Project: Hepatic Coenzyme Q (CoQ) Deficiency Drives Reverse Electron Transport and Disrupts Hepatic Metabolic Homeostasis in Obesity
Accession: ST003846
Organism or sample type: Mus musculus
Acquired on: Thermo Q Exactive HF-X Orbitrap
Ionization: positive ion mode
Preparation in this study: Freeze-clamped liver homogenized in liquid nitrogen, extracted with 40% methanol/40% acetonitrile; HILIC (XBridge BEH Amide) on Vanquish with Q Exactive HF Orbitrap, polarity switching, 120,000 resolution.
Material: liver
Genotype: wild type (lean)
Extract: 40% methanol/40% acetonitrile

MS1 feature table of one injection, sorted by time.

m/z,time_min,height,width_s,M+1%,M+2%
118.107,4.57,5.3e4,13,-,-
118.017,4.57,5.2e4,8,-,-
588.994,4.57,3.3e4,30,-,-
323.063,4.57,2.8e4,11,-,-
233.051,4.57,1.9e4,10,-,-
290.157,4.59,9.7e4,13,-,-
140.038,4.59,4.6e4,12,-,-
544.219,4.59,3.1e4,15,-,-
207.159,4.59,2.3e4,30,-,-
295.064,4.59,2.3e4,9,-,-
176.066,4.62,1.7e5,12,-,-
125.108,4.62,4.4e4,11,-,-
530.203,4.62,2.5e4,8,-,-
102.128,4.64,1.5e5,9,-,-
163.123,4.64,2.0e4,12,-,-
140.964,4.64,1.8e4,21,-,-
252.052,4.64,1.8e4,8,-,-
130.086,4.66,1.2e5,12,-,-
128.107,4.66,1.0e5,7,-,-
246.181,4.66,6.7e4,5,-,-
356.975,4.66,5.2e4,21,-,-
610.976,4.66,3.8e4,22,-,-
476.204,4.66,3.4e4,11,-,-
222.893,4.66,2.2e4,11,-,-
343.004,4.66,2.2e4,14,-,-
315.943,4.66,2.0e4,13,-,-
274.941,4.68,9.8e4,15,-,-
147.984,4.68,8.7e4,16,-,-
104.071,4.68,3.6e4,12,-,-
99.092,4.68,3.5e4,12,-,-
192.888,4.68,3.0e4,15,-,-
326.844,4.68,2.9e4,11,-,-
194.886,4.68,2.7e4,15,-,-
204.940,4.68,2.2e4,25,-,-
278.938,4.68,2.0e4,12,-,-
161.165,4.68,2.0e4,36,-,-
89.072,4.68,1.9e4,36,-,-
265.887,4.68,1.9e4,9,-,-
188.007,4.71,2.3e5,14,-,-
209.978,4.71,1.2e5,22,-,-
276.940,4.71,9.6e4,14,-,-
324.846,4.71,7.1e4,14,-,-
210.899,4.71,6.2e4,12,-,-
118.123,4.71,4.2e4,11,-,-
108.081,4.71,2.9e4,10,-,-
162.993,4.71,2.6e4,16,-,-
123.965,4.73,1.7e5,12,-,-
463.979,4.73,7.8e4,46,-,-
170.129,4.73,7.4e4,10,-,-
177.139,4.73,7.3e4,14,-,-
322.848,4.73,5.1e4,14,-,-
212.897,4.73,4.8e4,14,-,-
165.139,4.73,4.0e4,12,-,-
275.950,4.73,3.3e4,17,-,-
422.946,4.73,2.1e4,21,-,-
205.170,4.73,2.0e4,76,-,-
318.978,4.73,1.9e4,32,-,-
215.126,4.73,1.9e4,7,-,-
179.005,4.75,7.0e4,10,-,-
359.124,4.75,5.4e4,11,-,-
185.959,4.75,4.1e4,30,-,-
152.071,4.75,3.3e4,12,-,-
152.949,4.75,2.9e4,12,-,-
277.090,4.75,2.5e4,8,-,-
416.930,4.75,2.3e4,21,-,-
226.988,4.75,2.2e4,17,-,-
144.928,4.75,2.1e4,14,-,-
123.092,4.75,1.9e4,28,-,-
351.936,4.75,1.8e4,20,-,-
100.113,4.77,1.9e5,13,-,-
251.989,4.77,6.2e4,39,-,-
265.116,4.77,3.9e4,10,-,-
288.087,4.77,2.7e4,10,-,-
309.926,4.77,2.5e4,17,-,-
170.989,4.77,2.3e4,52,-,-
204.058,4.77,2.2e4,9,-,-
386.124,4.77,2.2e4,12,-,-
187.957,4.77,2.1e4,28,-,-
278.108,4.77,1.9e4,28,-,-
291.981,4.77,1.9e4,20,-,-
268.998,4.80,1.1e5,29,-,-
130.123,4.80,7.7e4,7,-,-
115.087,4.80,3.9e4,5,-,-
168.150,4.80,3.1e4,16,-,-
99.532,4.80,3.1e4,28,-,-
288.916,4.80,2.6e4,15,-,-
286.918,4.80,2.3e4,13,-,-
197.165,4.80,1.8e4,30,-,-
234.197,4.82,2.9e4,21,-,-
252.940,4.84,1.0e5,9,-,-
250.941,4.84,9.5e4,9,-,-
156.113,4.84,6.1e4,6,-,-
203.035,4.84,5.8e4,8,-,-
120.982,4.84,4.1e4,5,-,-
176.023,4.84,3.2e4,23,-,-
254.938,4.84,1.8e4,10,-,-
253.176,4.86,1.9e5,6,11,-
341.228,4.86,1.7e5,5,-,-
164.007,4.86,1.3e5,6,-,-
271.964,4.86,1.2e5,5,-,-
385.254,4.86,4.6e4,5,-,-
358.899,4.86,4.4e4,5,-,-
604.959,4.86,3.8e4,33,-,-
138.993,4.86,3.2e4,6,-,-
205.034,4.86,2.7e4,5,-,-
175.001,4.86,2.4e4,20,-,-
751.955,4.86,2.1e4,34,-,-
90.526,4.88,4.7e4,48,-,-
126.100,4.88,2.1e4,27,-,-
133.032,4.90,2.0e5,14,-,-
295.000,4.90,1.2e5,52,-,-
182.075,4.90,1.1e5,7,-,-
327.975,4.90,8.7e4,30,-,-
196.108,4.90,7.8e4,10,-,-
94.066,4.90,6.0e4,8,-,-
104.053,4.90,5.7e4,14,-,-
304.970,4.90,5.2e4,28,-,-
350.958,4.90,4.9e4,35,-,-
462.959,4.90,2.3e4,16,-,-
426.988,4.90,2.1e4,15,-,-
194.022,4.92,2.7e4,13,-,-
302.206,4.92,2.1e4,20,-,-
409.978,4.92,2.1e4,24,-,-
139.052,4.95,2.2e4,8,-,-
312.961,4.95,2.1e4,26,-,-
247.968,4.95,1.9e4,9,-,-
126.005,4.95,1.8e4,9,-,-
176.011,4.95,1.8e4,5,-,-
118.098,4.97,1.4e5,5,-,-
223.006,4.97,1.1e5,24,-,-
190.026,4.97,4.5e4,11,-,-
163.133,4.97,4.4e4,293,-,-
125.971,4.97,2.4e4,9,-,-
152.054,4.97,2.3e4,16,-,-
152.949,4.97,2.1e4,12,-,-
116.047,4.97,2.1e4,7,-,-
128.026,4.99,1.8e5,17,-,-
276.181,4.99,1.3e5,9,-,-
435.980,4.99,1.0e5,24,-,-
125.996,4.99,9.1e4,23,-,-
457.962,4.99,6.9e4,37,-,-
211.980,4.99,5.1e4,11,-,-
159.016,4.99,4.3e4,25,-,-
126.073,4.99,3.2e4,23,-,-
181.980,4.99,2.2e4,23,-,-
213.978,4.99,2.1e4,8,-,-
253.007,4.99,1.9e4,9,-,-
126.048,5.01,1.0e5,17,-,-
148.097,5.01,5.4e4,13,-,-
260.074,5.01,3.3e4,16,-,-
273.167,5.01,2.3e4,42,-,-
362.985,5.01,2.2e4,21,-,-
189.018,5.01,2.1e4,24,-,-
817.041,5.01,2.0e4,19,-,-
117.103,5.01,1.9e4,32,-,-
125.998,5.04,5.4e4,4,-,-
430.162,5.04,2.0e4,17,-,-
80.964,5.04,1.9e4,17,-,-
560.995,5.06,5.1e4,23,-,-
188.176,5.06,3.4e4,23,-,-
163.978,5.06,3.1e4,13,-,-
854.988,5.06,1.8e4,24,-,-
626.511,5.06,1.8e4,10,-,-
246.022,5.08,2.3e5,24,-,-
128.026,5.08,2.0e5,5,-,-
235.913,5.08,1.9e5,14,-,-
523.048,5.08,1.4e5,17,-,-
330.010,5.08,9.0e4,21,-,-
155.043,5.08,7.7e4,13,-,-
177.139,5.08,7.7e4,19,-,-
306.994,5.08,5.7e4,19,-,-
359.124,5.08,5.2e4,18,-,-
171.982,5.08,4.8e4,38,-,-
335.125,5.08,3.5e4,16,-,-
795.059,5.08,3.3e4,18,-,-
265.116,5.08,3.3e4,13,-,-
168.066,5.08,3.1e4,7,-,-
132.139,5.08,3.0e4,5,-,-
222.113,5.08,2.8e4,17,-,-
202.994,5.08,2.6e4,61,-,-
279.102,5.08,2.4e4,141,-,-
413.266,5.08,2.4e4,34,-,-
212.897,5.08,2.2e4,8,-,-
126.000,5.08,1.8e4,6,-,-
143.049,5.10,2.4e5,22,-,-
582.977,5.10,4.6e4,26,-,-
127.028,5.10,4.4e4,21,-,-
437.976,5.10,1.8e4,29,-,-
246.975,5.10,1.8e4,16,-,-
104.089,5.12,2.0e5,4,-,-
125.996,5.12,1.3e5,8,-,-
126.049,5.12,9.1e4,6,-,-
501.066,5.12,8.3e4,14,-,-
773.078,5.12,6.3e4,14,-,-
670.044,5.12,4.7e4,14,-,-
626.081,5.12,4.3e4,13,-,-
686.009,5.12,3.5e4,19,-,-
126.074,5.12,3.4e4,23,-,-
707.991,5.12,3.2e4,25,-,-
775.073,5.12,2.2e4,14,-,-
